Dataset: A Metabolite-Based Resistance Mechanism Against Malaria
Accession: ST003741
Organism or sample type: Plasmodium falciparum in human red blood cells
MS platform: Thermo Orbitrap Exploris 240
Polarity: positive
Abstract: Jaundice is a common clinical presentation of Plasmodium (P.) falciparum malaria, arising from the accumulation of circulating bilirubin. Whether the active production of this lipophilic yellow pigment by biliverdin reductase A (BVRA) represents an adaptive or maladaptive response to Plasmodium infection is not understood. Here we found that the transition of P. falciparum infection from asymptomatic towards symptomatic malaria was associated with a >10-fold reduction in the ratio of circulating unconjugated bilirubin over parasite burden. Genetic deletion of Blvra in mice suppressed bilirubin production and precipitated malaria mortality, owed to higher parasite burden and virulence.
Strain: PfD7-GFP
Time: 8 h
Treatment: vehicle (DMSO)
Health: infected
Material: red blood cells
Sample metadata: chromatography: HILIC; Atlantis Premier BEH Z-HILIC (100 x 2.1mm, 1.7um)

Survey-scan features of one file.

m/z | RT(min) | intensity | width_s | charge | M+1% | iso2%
441.207 | 0.78 | 2.7e5 | 6 | 1 | 30 | -
397.200 | 0.78 | 2.4e5 | 6 | 1 | 20 | -
295.117 | 0.78 | 2.0e5 | 5 | - | - | -
532.253 | 0.78 | 1.7e5 | 6 | - | - | -
135.080 | 0.78 | 1.7e5 | 5 | - | - | -
514.315 | 0.78 | 1.7e5 | 5 | 1 | 46 | -
476.244 | 0.78 | 1.7e5 | 5 | - | - | -
208.096 | 0.78 | 1.6e5 | 5 | - | - | -
502.279 | 0.78 | 1.6e5 | 6 | - | - | -
341.316 | 0.78 | 1.2e5 | 6 | - | - | -
661.155 | 0.78 | 1.0e5 | 6 | - | - | -
576.409 | 0.78 | 8.1e4 | 6 | - | - | -
389.170 | 0.78 | 7.1e4 | 6 | - | - | -
356.279 | 0.78 | 6.8e4 | 12 | - | - | -
108.060 | 0.78 | 6.4e4 | 4 | - | - | -
395.326 | 0.80 | 4.2e5 | 5 | 1 | 32 | -
431.206 | 0.80 | 3.7e5 | 6 | 1 | 30 | -
269.128 | 0.80 | 2.9e5 | 5 | - | - | -
194.081 | 0.80 | 2.8e5 | 7 | - | - | -
254.102 | 0.80 | 2.7e5 | 7 | - | - | -
297.133 | 0.80 | 2.2e5 | 6 | - | - | -
409.342 | 0.80 | 2.1e5 | 6 | 1 | 29 | -
625.177 | 0.80 | 1.9e5 | 8 | 1 | 58 | 78
178.086 | 0.80 | 1.8e5 | 4 | - | - | -
286.237 | 0.80 | 1.7e5 | 6 | - | - | -
293.195 | 0.80 | 1.4e5 | 4 | - | - | -
210.112 | 0.80 | 1.4e5 | 4 | - | - | -
271.107 | 0.80 | 1.2e5 | 4 | - | - | -
135.078 | 0.80 | 1.2e5 | 5 | - | - | -
331.128 | 0.80 | 9.6e4 | 6 | - | - | -
574.284 | 0.80 | 9.6e4 | 4 | - | - | -
629.173 | 0.80 | 9.3e4 | 6 | - | - | -
479.163 | 0.80 | 8.2e4 | 6 | - | - | -
440.384 | 0.80 | 8.0e4 | 6 | - | - | -
359.160 | 0.80 | 7.9e4 | 7 | - | - | -
339.300 | 0.80 | 7.3e4 | 4 | - | - | -
338.253 | 0.80 | 7.0e4 | 9 | - | - | -
299.138 | 0.80 | 6.9e4 | 6 | - | - | -
314.268 | 0.81 | 5.2e5 | 5 | 1 | 21 | -
312.253 | 0.81 | 4.7e5 | 6 | 1 | 22 | -
316.284 | 0.81 | 3.6e5 | 6 | 1 | 25 | -
310.237 | 0.81 | 3.5e5 | 6 | - | - | -
254.211 | 0.81 | 3.5e5 | 5 | - | - | -
412.353 | 0.81 | 3.4e5 | 5 | - | - | -
375.154 | 0.81 | 3.3e5 | 8 | 1 | 24 | -
292.227 | 0.81 | 3.1e5 | 6 | 1 | 23 | -
355.295 | 0.81 | 2.6e5 | 6 | - | - | -
409.305 | 0.81 | 2.2e5 | 5 | - | - | -
392.217 | 0.81 | 1.8e5 | 5 | - | - | -
255.112 | 0.81 | 1.8e5 | 7 | - | - | -
426.368 | 0.81 | 1.8e5 | 5 | - | - | -
298.274 | 0.81 | 1.7e5 | 6 | - | - | -
423.321 | 0.81 | 1.6e5 | 5 | - | - | -
284.222 | 0.81 | 1.3e5 | 5 | - | - | -
404.206 | 0.81 | 1.2e5 | 4 | - | - | -
324.237 | 0.81 | 1.1e5 | 5 | - | - | -
310.222 | 0.81 | 1.0e5 | 8 | - | - | -
369.141 | 0.81 | 9.0e4 | 4 | - | - | -
344.242 | 0.81 | 8.9e4 | 7 | - | - | -
361.342 | 0.81 | 8.7e4 | 5 | - | - | -
340.247 | 0.81 | 8.1e4 | 4 | - | - | -
242.284 | 0.81 | 8.0e4 | 6 | - | - | -
227.127 | 0.81 | 7.9e4 | 6 | - | - | -
361.175 | 0.81 | 7.8e4 | 7 | - | - | -
268.227 | 0.81 | 7.4e4 | 6 | - | - | -
360.201 | 0.81 | 7.3e4 | 7 | - | - | -
425.337 | 0.81 | 7.1e4 | 4 | - | - | -
274.146 | 0.81 | 7.0e4 | 7 | - | - | -
270.206 | 0.83 | 5.3e5 | 6 | - | - | -
258.206 | 0.83 | 5.1e5 | 5 | - | - | -
184.096 | 0.83 | 4.6e5 | 4 | - | - | -
99.100 | 0.83 | 4.3e5 | 8 | - | - | -
228.195 | 0.83 | 3.9e5 | 6 | 1 | 18 | -
398.337 | 0.83 | 3.7e5 | 5 | 1 | 23 | -
395.290 | 0.83 | 3.3e5 | 6 | 1 | 28 | -
476.263 | 0.83 | 3.3e5 | 7 | 1 | 30 | -
357.310 | 0.83 | 2.9e5 | 6 | 1 | 19 | -
240.195 | 0.83 | 2.9e5 | 5 | - | - | -
214.180 | 0.83 | 2.9e5 | 5 | - | - | -
82.065 | 0.83 | 2.8e5 | 8 | - | - | -
252.195 | 0.83 | 2.7e5 | 6 | - | - | -
359.326 | 0.83 | 2.5e5 | 6 | - | - | -
152.070 | 0.83 | 2.2e5 | 4 | - | - | -
249.169 | 0.83 | 2.0e5 | 4 | - | - | -
326.232 | 0.83 | 1.9e5 | 7 | - | - | -
256.190 | 0.83 | 1.8e5 | 5 | - | - | -
238.180 | 0.83 | 1.4e5 | 5 | - | - | -
336.250 | 0.83 | 1.3e5 | 5 | - | - | -
389.276 | 0.83 | 1.3e5 | 5 | - | - | -
387.285 | 0.83 | 1.3e5 | 5 | - | - | -
426.332 | 0.83 | 1.2e5 | 6 | - | - | -
558.347 | 0.83 | 1.1e5 | 6 | - | - | -
411.321 | 0.83 | 9.9e4 | 6 | - | - | -
411.332 | 0.83 | 9.9e4 | 4 | - | - | -
330.191 | 0.83 | 9.3e4 | 5 | - | - | -
602.373 | 0.83 | 9.1e4 | 4 | - | - | -
379.295 | 0.83 | 8.5e4 | 4 | - | - | -
480.212 | 0.83 | 8.0e4 | 4 | - | - | -
453.187 | 0.83 | 7.6e4 | 7 | - | - | -
314.232 | 0.83 | 7.5e4 | 6 | - | - | -
365.279 | 0.83 | 6.9e4 | 5 | - | - | -
479.204 | 0.83 | 6.7e4 | 5 | - | - | -
345.144 | 0.84 | 4.5e5 | 6 | 1 | 16 | -
430.243 | 0.84 | 4.2e5 | 6 | 1 | 23 | -
286.164 | 0.84 | 3.5e5 | 4 | - | - | -
328.247 | 0.84 | 3.4e5 | 5 | - | - | -
327.227 | 0.84 | 3.3e5 | 5 | - | - | -
242.175 | 0.84 | 2.9e5 | 5 | - | - | -
272.112 | 0.84 | 2.4e5 | 4 | - | - | -
240.159 | 0.84 | 2.1e5 | 4 | - | - | -
200.164 | 0.84 | 2.1e5 | 5 | - | - | -
384.321 | 0.84 | 2.0e5 | 5 | - | - | -
426.269 | 0.84 | 1.9e5 | 5 | - | - | -
375.261 | 0.84 | 1.8e5 | 6 | - | - | -
412.316 | 0.84 | 1.7e5 | 4 | - | - | -
308.221 | 0.84 | 1.6e5 | 8 | - | - | -
510.305 | 0.84 | 1.5e5 | 6 | - | - | -
382.243 | 0.84 | 1.4e5 | 5 | - | - | -
334.235 | 0.84 | 1.4e5 | 6 | - | - | -
341.279 | 0.84 | 1.3e5 | 5 | - | - | -
397.305 | 0.84 | 1.3e5 | 6 | - | - | -
514.321 | 0.84 | 1.2e5 | 5 | - | - | -
373.305 | 0.84 | 1.2e5 | 6 | - | - | -
361.245 | 0.84 | 1.2e5 | 4 | - | - | -
116.107 | 0.84 | 1.0e5 | 23 | - | - | -
290.211 | 0.84 | 8.3e4 | 8 | - | - | -
356.263 | 0.84 | 8.0e4 | 6 | - | - | -
397.316 | 0.84 | 7.9e4 | 5 | - | - | -
312.216 | 0.84 | 7.7e4 | 6 | - | - | -
370.278 | 0.84 | 7.7e4 | 7 | - | - | -
350.230 | 0.84 | 7.3e4 | 4 | - | - | -
469.161 | 0.84 | 7.3e4 | 5 | - | - | -
300.216 | 0.84 | 7.0e4 | 6 | - | - | -
370.306 | 0.86 | 5.6e5 | 5 | 1 | 25 | -
377.170 | 0.86 | 2.7e5 | 5 | - | - | -
383.290 | 0.86 | 2.4e5 | 6 | - | - | -
496.289 | 0.86 | 1.6e5 | 5 | - | - | -
330.263 | 0.86 | 1.5e5 | 7 | - | - | -
327.264 | 0.86 | 1.4e5 | 6 | - | - | -
383.301 | 0.86 | 1.4e5 | 4 | - | - | -
286.201 | 0.86 | 1.3e5 | 7 | - | - | -
231.159 | 0.86 | 1.1e5 | 5 | - | - | -
315.264 | 0.86 | 1.1e5 | 5 | - | - | -
224.164 | 0.86 | 8.7e4 | 6 | - | - | -
570.410 | 0.86 | 8.4e4 | 5 | - | - | -
198.185 | 0.86 | 8.3e4 | 6 | - | - | -
556.395 | 0.86 | 8.1e4 | 4 | - | - | -
486.305 | 0.86 | 7.8e4 | 6 | - | - | -
496.207 | 0.86 | 7.5e4 | 5 | - | - | -
391.235 | 0.86 | 7.0e4 | 4 | - | - | -
228.159 | 0.88 | 5.2e5 | 6 | 1 | 15 | -
224.091 | 0.88 | 5.0e5 | 4 | - | - | -
252.156 | 0.88 | 4.4e5 | 4 | - | - | -
353.243 | 0.88 | 3.8e5 | 5 | 1 | 28 | -
347.230 | 0.88 | 3.2e5 | 5 | - | - | -
273.167 | 0.88 | 3.2e5 | 4 | - | - | -
184.169 | 0.88 | 2.8e5 | 6 | - | - | -
317.112 | 0.88 | 2.4e5 | 5 | - | - | -
242.102 | 0.88 | 2.3e5 | 4 | - | - | -
313.248 | 0.88 | 2.3e5 | 6 | - | - | -
257.222 | 0.88 | 2.0e5 | 4 | - | - | -
186.148 | 0.88 | 1.9e5 | 6 | - | - | -
240.086 | 0.88 | 1.4e5 | 8 | - | - | -
363.204 | 0.88 | 1.1e5 | 4 | - | - | -
316.117 | 0.88 | 1.0e5 | 4 | - | - | -
284.185 | 0.88 | 9.4e4 | 5 | - | - | -
285.123 | 0.88 | 7.8e4 | 6 | - | - | -
318.190 | 0.88 | 6.8e4 | 12 | - | - | -
211.132 | 0.88 | 6.4e4 | 5 | - | - | -
172.133 | 0.89 | 4.1e5 | 7 | - | - | -
393.165 | 0.89 | 4.0e5 | 6 | - | - | -
468.258 | 0.89 | 4.0e5 | 5 | 1 | 26 | -
214.143 | 0.89 | 3.9e5 | 4 | - | - | -
424.341 | 0.89 | 3.6e5 | 5 | 1 | 28 | -
414.357 | 0.89 | 3.3e5 | 5 | 1 | 26 | -
369.274 | 0.89 | 2.5e5 | 8 | - | - | -
228.123 | 0.89 | 2.0e5 | 5 | - | - | -
210.148 | 0.89 | 1.8e5 | 4 | - | - | -
698.388 | 0.89 | 1.6e5 | 5 | 1 | 50 | -
421.160 | 0.89 | 1.0e5 | 6 | - | - | -
528.233 | 0.89 | 9.9e4 | 5 | - | - | -
427.279 | 0.89 | 9.9e4 | 4 | - | - | -
482.274 | 0.89 | 9.2e4 | 4 | - | - | -
329.243 | 0.89 | 8.8e4 | 5 | - | - | -
494.191 | 0.89 | 7.9e4 | 5 | - | - | -
337.248 | 0.89 | 7.0e4 | 6 | - | - | -
237.169 | 0.91 | 5.4e5 | 4 | - | - | -
298.185 | 0.91 | 5.4e5 | 5 | - | - | -
243.206 | 0.91 | 4.3e5 | 4 | - | - | -
358.243 | 0.91 | 3.6e5 | 4 | - | - | -
384.285 | 0.91 | 3.1e5 | 4 | - | - | -
214.253 | 0.91 | 3.0e5 | 6 | - | - | -
268.175 | 0.91 | 2.8e5 | 4 | - | - | -
386.326 | 0.91 | 2.4e5 | 4 | - | - | -
598.372 | 0.91 | 2.3e5 | 5 | 1 | 54 | -
398.326 | 0.91 | 2.1e5 | 4 | - | - | -
342.212 | 0.91 | 1.9e5 | 6 | - | - | -
356.290 | 0.91 | 1.8e5 | 5 | - | - | -
407.180 | 0.91 | 1.4e5 | 5 | - | - | -
375.321 | 0.91 | 1.3e5 | 6 | - | - | -
